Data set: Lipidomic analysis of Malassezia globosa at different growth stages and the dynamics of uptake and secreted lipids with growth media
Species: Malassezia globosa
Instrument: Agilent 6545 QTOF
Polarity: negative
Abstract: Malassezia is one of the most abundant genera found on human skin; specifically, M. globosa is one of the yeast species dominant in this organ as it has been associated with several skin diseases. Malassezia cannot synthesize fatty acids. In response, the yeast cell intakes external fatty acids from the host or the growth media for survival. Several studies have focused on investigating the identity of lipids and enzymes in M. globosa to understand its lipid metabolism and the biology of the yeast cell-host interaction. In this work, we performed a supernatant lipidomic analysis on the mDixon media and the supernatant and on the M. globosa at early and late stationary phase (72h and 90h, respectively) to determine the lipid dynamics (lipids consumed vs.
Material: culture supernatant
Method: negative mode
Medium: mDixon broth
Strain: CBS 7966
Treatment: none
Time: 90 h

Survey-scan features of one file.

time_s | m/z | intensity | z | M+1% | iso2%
39 | 146.966 | 7.0e3 | - | - | -
39 | 129.976 | 5.2e3 | - | - | -
41 | 1221.672 | 3.0e3 | 1 | 63 | 22
41 | 1177.644 | 2.8e3 | 1 | 73 | -
41 | 634.930 | 2.7e3 | 1 | 28 | 30
41 | 1265.698 | 2.7e3 | - | - | -
42 | 1133.619 | 2.9e3 | 1 | 62 | -
42 | 694.896 | 2.6e3 | 1 | 46 | 38
44 | 146.966 | 6.4e3 | - | - | -
45 | 133.010 | 3.1e3 | - | - | -
47 | 196.994 | 3.9e3 | - | - | -
47 | 288.988 | 4.3e3 | 1 | 26 | 16
47 | 462.287 | 3.5e4 | 1 | 32 | -
47 | 287.044 | 3.2e3 | - | - | -
48 | 229.021 | 7.0e3 | 1 | 18 | 11
48 | 125.097 | 3.1e3 | - | - | -
48 | 708.912 | 2.9e3 | 1 | 30 | 29
48 | 248.972 | 3.3e3 | - | - | -
48 | 559.019 | 3.0e3 | 1 | 55 | -
48 | 187.098 | 8.6e3 | 1 | 14 | -
49 | 442.261 | 5.8e3 | 1 | 37 | -
50 | 112.986 | 1.5e4 | - | - | -
50 | 436.997 | 1.0e4 | - | - | -
50 | 356.982 | 9.5e3 | - | - | -
50 | 136.863 | 5.9e3 | - | - | -
50 | 350.996 | 5.4e3 | - | - | -
50 | 374.000 | 4.7e3 | - | - | -
50 | 435.017 | 4.2e3 | - | - | -
50 | 653.003 | 2.5e4 | 1 | 35 | 57
50 | 651.005 | 2.0e4 | 1 | 53 | -
50 | 374.997 | 1.8e4 | 1 | 33 | 61
50 | 434.999 | 1.7e4 | - | - | -
50 | 134.865 | 1.5e4 | - | - | -
50 | 132.868 | 1.4e4 | - | - | -
50 | 257.034 | 1.1e4 | 1 | 12 | 30
50 | 492.298 | 1.0e4 | 1 | 31 | 9
50 | 384.001 | 8.7e3 | 1 | 13 | 79
50 | 358.979 | 8.2e3 | 1 | 16 | 34
50 | 347.002 | 6.7e3 | - | - | -
50 | 650.008 | 4.9e3 | - | - | -
50 | 437.013 | 4.7e3 | - | - | -
50 | 665.028 | 4.0e3 | 1 | 49 | 57
50 | 407.282 | 3.9e3 | - | - | -
50 | 656.997 | 3.2e3 | - | - | -
50 | 436.015 | 2.7e3 | - | - | -
50 | 321.006 | 1.9e5 | 1 | 13 | 63
50 | 152.035 | 3.2e4 | 1 | 8 | -
50 | 325.000 | 2.0e4 | 1 | 11 | -
50 | 303.003 | 1.1e4 | 1 | 27 | 14
50 | 151.028 | 1.0e4 | - | - | -
50 | 201.114 | 8.6e3 | 1 | 15 | -
50 | 121.030 | 5.5e3 | 1 | 17 | -
50 | 194.046 | 5.5e3 | 1 | 15 | -
50 | 176.035 | 5.4e3 | - | - | -
50 | 444.276 | 3.5e3 | - | - | -
50 | 348.002 | 3.4e3 | - | - | -
50 | 391.010 | 3.2e3 | 1 | 41 | 77
50 | 490.283 | 2.9e3 | 1 | 37 | -
51 | 348.999 | 1.1e4 | 1 | 30 | -
51 | 786.315 | 3.5e3 | 1 | 56 | 78
51 | 508.310 | 3.2e3 | 1 | 41 | 17
51 | 464.304 | 2.8e5 | 1 | 29 | 6
51 | 929.612 | 3.9e4 | 1 | 59 | 18
51 | 159.103 | 1.0e4 | 1 | 10 | -
51 | 951.593 | 5.0e3 | 1 | 51 | 19
51 | 213.113 | 4.4e3 | - | - | -
51 | 489.102 | 4.1e3 | 1 | 43 | 79
51 | 911.601 | 4.0e3 | 1 | 78 | -
52 | 913.617 | 7.2e3 | 1 | 60 | 20
52 | 451.271 | 6.5e3 | 1 | 36 | -
52 | 405.266 | 5.6e3 | - | - | -
52 | 394.997 | 4.4e3 | 1 | 23 | 17
52 | 448.308 | 5.7e4 | 1 | 29 | 6
52 | 362.970 | 7.3e3 | 1 | 25 | 19
52 | 271.156 | 2.9e3 | - | - | -
53 | 446.293 | 1.5e5 | 1 | 28 | -
53 | 215.129 | 5.0e3 | 1 | 13 | -
53 | 490.300 | 2.7e3 | - | - | -
54 | 893.591 | 1.7e4 | 1 | 58 | -
54 | 481.282 | 4.2e3 | 1 | 21 | -
54 | 854.581 | 3.4e4 | 1 | 58 | 19
54 | 227.129 | 8.8e3 | 1 | 13 | -
54 | 451.288 | 8.1e3 | 1 | 27 | -
54 | 312.182 | 5.6e3 | 1 | 31 | -
54 | 509.288 | 4.4e3 | 1 | 42 | -
54 | 829.548 | 3.1e3 | 1 | 38 | -
54 | 300.183 | 2.8e3 | - | - | -
55 | 407.283 | 4.6e5 | 1 | 37 | 6
55 | 453.287 | 1.4e5 | 1 | 25 | 5
55 | 815.570 | 1.2e5 | 1 | 52 | 18
55 | 443.258 | 1.3e4 | - | - | -
55 | 470.277 | 6.5e3 | 1 | 29 | -
55 | 311.170 | 6.0e3 | - | - | -
55 | 841.566 | 5.2e3 | 1 | 67 | 50
55 | 837.551 | 5.2e3 | 1 | 46 | 23
55 | 445.256 | 4.8e3 | - | - | -
55 | 339.201 | 4.8e3 | 1 | 21 | 28
55 | 421.261 | 4.4e3 | 1 | 35 | -
55 | 265.148 | 3.4e3 | - | - | -
55 | 139.007 | 3.3e3 | - | - | -
55 | 733.474 | 3.1e3 | 1 | 46 | -
55 | 859.578 | 2.9e3 | 1 | 59 | -
55 | 747.489 | 2.8e3 | 1 | 38 | -
55 | 521.274 | 2.6e3 | - | - | -
55 | 325.185 | 7.1e3 | 1 | 25 | 12
55 | 159.008 | 4.4e3 | - | - | -
55 | 884.591 | 2.9e3 | 1 | 51 | 26
55 | 173.118 | 4.9e3 | - | - | -
55 | 158.012 | 3.6e3 | - | - | -
56 | 492.298 | 5.6e4 | 1 | 31 | 9
56 | 478.318 | 1.4e4 | 1 | 35 | 6
56 | 185.118 | 6.2e3 | - | - | -
56 | 131.013 | 2.8e3 | - | - | -
56 | 329.234 | 3.4e4 | 1 | 21 | 4
57 | 430.298 | 1.2e4 | 1 | 30 | 8
57 | 477.306 | 6.6e3 | - | - | -
57 | 506.314 | 1.7e4 | 1 | 38 | -
57 | 229.145 | 4.2e3 | - | - | -
58 | 423.276 | 3.5e3 | 1 | 27 | -
58 | 955.629 | 5.0e3 | 1 | 64 | -
58 | 491.316 | 3.9e3 | - | - | -
58 | 562.303 | 8.5e3 | - | - | -
59 | 492.316 | 1.3e4 | - | - | -
59 | 905.609 | 6.1e3 | 1 | 60 | -
59 | 241.145 | 4.5e3 | 1 | 19 | -
59 | 536.323 | 3.7e3 | 1 | 48 | -
59 | 494.313 | 3.4e3 | - | - | -
59 | 448.311 | 5.0e5 | - | - | -
59 | 897.624 | 2.6e5 | 1 | 57 | 17
59 | 919.604 | 7.8e3 | 1 | 64 | 23
60 | 895.607 | 7.7e3 | 1 | 56 | -
60 | 476.303 | 6.9e4 | 1 | 29 | 6
60 | 925.618 | 4.3e4 | 1 | 55 | 20
60 | 449.274 | 4.3e3 | 1 | 28 | -
61 | 405.267 | 3.5e5 | 1 | 31 | -
61 | 811.538 | 2.7e4 | 1 | 50 | 18
61 | 854.580 | 1.3e4 | 1 | 63 | 22
61 | 508.329 | 9.4e3 | 1 | 34 | 10
61 | 882.576 | 7.2e3 | 1 | 59 | 21
61 | 953.613 | 6.7e3 | 1 | 52 | -
61 | 957.643 | 4.8e3 | 1 | 68 | 29
61 | 539.299 | 4.6e3 | 1 | 35 | -
61 | 441.243 | 2.6e3 | - | - | -
61 | 451.272 | 5.0e4 | 1 | 30 | -
61 | 452.302 | 7.0e3 | 1 | 35 | -
62 | 435.277 | 3.2e4 | 1 | 26 | 7
62 | 187.134 | 1.6e4 | 1 | 18 | -
62 | 534.307 | 3.4e3 | 1 | 47 | -
62 | 141.128 | 3.2e3 | - | - | -
62 | 561.322 | 3.0e3 | - | - | -
62 | 565.316 | 2.9e3 | - | - | -
62 | 644.436 | 4.6e3 | 1 | 52 | -
63 | 898.629 | 4.8e5 | 1 | 48 | 10
63 | 448.395 | 9.4e4 | - | - | -
63 | 448.447 | 3.8e4 | - | - | -
63 | 511.304 | 3.5e4 | 1 | 28 | 5
63 | 774.500 | 9.2e3 | 1 | 51 | 24
63 | 760.485 | 7.5e3 | 1 | 53 | 22
63 | 546.207 | 5.5e3 | 1 | 32 | 74
63 | 897.628 | 5.0e5 | - | - | -
63 | 449.313 | 4.7e5 | 1 | 27 | 4
63 | 448.421 | 8.0e4 | - | - | -
63 | 905.610 | 1.8e4 | 1 | 62 | 19
63 | 448.282 | 1.4e4 | 1 | 31 | -
63 | 546.276 | 1.2e4 | 1 | 32 | 14
63 | 788.516 | 7.0e3 | 1 | 47 | 22
63 | 923.617 | 4.8e3 | 1 | 72 | -
63 | 474.288 | 4.3e3 | 1 | 35 | -
63 | 904.612 | 3.7e3 | - | - | -
63 | 474.303 | 3.3e3 | 1 | 29 | -
63 | 588.323 | 3.8e3 | 1 | 54 | 46
63 | 714.464 | 2.9e3 | 1 | 43 | -
64 | 564.315 | 6.2e3 | - | - | -
64 | 548.232 | 2.7e3 | - | - | -
64 | 492.315 | 1.4e4 | 1 | 36 | -
64 | 563.315 | 5.2e3 | - | - | -
64 | 1368.918 | 2.8e3 | 1 | 78 | 37
65 | 432.313 | 3.4e3 | 1 | 41 | -
65 | 329.234 | 3.7e3 | 1 | 27 | -
66 | 134.865 | 9.9e3 | - | - | -
66 | 518.350 | 3.1e3 | 1 | 39 | -
66 | 209.155 | 3.1e3 | - | - | -
69 | 446.292 | 3.2e3 | 1 | 43 | -
69 | 123.902 | 2.7e3 | - | - | -
69 | 462.324 | 4.1e4 | 1 | 30 | 6
70 | 433.261 | 3.6e4 | 1 | 29 | -
70 | 405.266 | 1.4e4 | 1 | 30 | -
70 | 451.272 | 4.1e3 | 1 | 30 | 15
71 | 465.323 | 1.6e4 | 1 | 33 | 6
71 | 359.281 | 4.9e3 | 1 | 26 | -
71 | 119.036 | 4.0e3 | - | - | -
71 | 435.277 | 1.7e5 | 1 | 27 | 5
71 | 481.282 | 8.6e4 | 1 | 27 | 6
71 | 871.559 | 1.7e4 | 1 | 54 | 16
71 | 132.868 | 9.2e3 | - | - | -
71 | 471.253 | 5.2e3 | 1 | 34 | 35
71 | 498.272 | 4.0e3 | 1 | 30 | -
71 | 479.282 | 4.0e3 | - | - | -
73 | 430.298 | 3.1e3 | 1 | 41 | -
73 | 476.303 | 1.3e5 | 1 | 28 | 6
